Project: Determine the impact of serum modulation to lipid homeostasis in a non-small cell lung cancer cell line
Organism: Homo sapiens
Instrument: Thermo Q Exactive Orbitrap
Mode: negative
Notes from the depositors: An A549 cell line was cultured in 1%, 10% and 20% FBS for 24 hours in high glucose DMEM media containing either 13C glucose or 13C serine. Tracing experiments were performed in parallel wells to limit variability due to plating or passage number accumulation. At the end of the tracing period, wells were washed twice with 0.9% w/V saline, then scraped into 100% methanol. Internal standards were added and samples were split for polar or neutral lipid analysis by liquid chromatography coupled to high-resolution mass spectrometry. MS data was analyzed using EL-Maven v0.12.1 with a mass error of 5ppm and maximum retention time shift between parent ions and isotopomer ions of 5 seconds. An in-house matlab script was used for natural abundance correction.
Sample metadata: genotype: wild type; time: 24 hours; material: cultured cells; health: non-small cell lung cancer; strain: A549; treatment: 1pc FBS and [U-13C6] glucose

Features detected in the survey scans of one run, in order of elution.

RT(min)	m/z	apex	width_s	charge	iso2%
20.05	854.680	2.5e5	6	1	-
20.05	856.711	9.5e4	12	-	-
20.05	883.770	7.7e4	5	-	-
20.05	803.657	6.4e4	10	-	-
20.05	815.697	5.9e4	8	-	-
20.05	537.526	5.8e4	15	-	-
20.06	993.661	2.1e5	11	1	25
20.06	879.757	1.1e5	10	1	63
20.06	811.683	8.3e4	12	-	-
20.06	931.692	8.2e4	11	1	-
20.06	837.700	8.2e4	11	-	-
20.06	1061.649	5.9e4	5	-	-
20.06	935.706	5.5e4	5	-	-
20.06	984.636	5.2e4	7	-	-
20.07	874.674	2.6e5	12	-	-
20.07	868.721	2.4e5	10	-	-
20.07	916.646	1.4e5	11	1	-
20.07	824.655	9.3e4	13	-	-
20.07	655.162	7.0e4	20	-	-
20.07	796.633	6.4e4	11	-	-
20.07	941.726	6.1e4	5	-	-
20.07	1049.780	5.2e4	4	-	-
20.07	806.667	5.2e4	11	-	-
20.08	821.716	7.8e4	10	-	-
20.08	708.587	7.6e4	4	-	-
20.08	905.614	6.9e4	12	-	-
20.08	939.719	5.4e4	5	-	-
20.08	905.200	4.8e4	3	-	-
20.09	870.677	1.6e5	7	1	-
20.09	983.632	8.8e4	11	-	-
20.09	941.183	7.1e4	57	-	-
20.09	666.144	7.0e4	31	-	-
20.09	479.070	5.5e4	11	-	-
20.09	377.097	5.3e4	15	-	-
20.10	876.698	2.4e5	7	1	61
20.10	886.625	7.0e4	12	-	-
20.10	801.619	6.5e4	7	-	-
20.10	1185.237	5.3e4	30	-	-
20.11	880.712	1.1e5	7	-	-
20.11	882.718	9.1e4	8	-	-
20.12	774.599	9.1e4	13	-	-
20.12	890.676	8.4e4	18	-	-
20.12	847.160	6.0e4	18	-	-
20.12	791.188	4.7e4	5	-	-
20.12	798.609	2.5e5	13	1	39
20.12	866.668	9.4e4	14	-	-
20.12	893.686	8.6e4	17	-	-
20.12	838.698	7.8e4	5	-	-
20.12	943.198	6.6e4	6	-	-
20.12	725.199	5.1e4	9	-	-
20.12	895.693	4.6e4	6	-	-
20.13	828.665	1.9e5	6	1	-
20.13	690.609	1.5e5	7	1	35
20.13	775.602	7.3e4	9	-	-
20.13	802.622	7.2e4	9	-	-
20.13	680.580	6.9e4	5	-	-
20.14	772.592	2.6e5	12	1	-
20.14	848.626	1.7e5	8	1	-
20.14	886.663	1.3e5	15	1	54
20.14	889.673	1.0e5	14	-	-
20.14	836.691	7.8e4	21	-	-
20.14	559.115	5.8e4	78	-	-
20.16	843.707	1.0e5	10	-	-
20.16	777.609	5.5e4	7	-	-
20.16	830.673	5.3e4	11	-	-
20.17	894.668	4.6e4	4	-	-
20.18	835.680	1.7e5	10	-	-
20.18	891.680	1.1e5	14	1	-
20.18	783.608	1.1e5	7	1	75
20.18	771.645	9.3e4	11	-	-
20.18	889.627	9.1e4	12	-	-
20.18	849.727	8.4e4	11	-	-
20.18	875.698	7.7e4	14	-	-
20.19	780.598	2.6e5	7	1	-
20.19	883.700	1.5e5	12	1	-
20.19	863.658	1.1e5	15	1	-
20.19	841.700	7.3e4	10	-	-
20.19	846.676	5.5e4	2	-	-
20.20	860.647	2.0e5	15	1	-
20.20	845.714	1.1e5	11	1	105
20.20	851.734	5.5e4	7	-	-
20.20	901.713	5.0e4	7	-	-
20.21	881.717	7.5e4	11	-	-
20.21	742.581	6.6e4	8	-	-
20.21	967.645	6.4e4	8	-	-
20.21	666.144	4.8e4	10	-	-
20.22	861.678	1.1e5	8	-	-
20.22	927.180	5.9e4	25	-	-
20.22	923.212	4.7e4	4	-	-
20.22	655.162	4.7e4	6	-	-
20.22	849.123	4.7e4	22	-	-
20.23	867.671	8.8e4	17	-	-
20.23	837.687	7.0e4	11	-	-
20.23	772.647	6.2e4	5	-	-
20.23	231.932	4.8e4	20	-	-
20.24	865.664	1.3e5	14	-	-
20.24	395.390	8.1e4	8	-	-
20.24	1118.228	6.2e4	35	-	-
20.24	886.152	6.0e4	24	-	-
20.24	1045.721	4.6e4	5	-	-
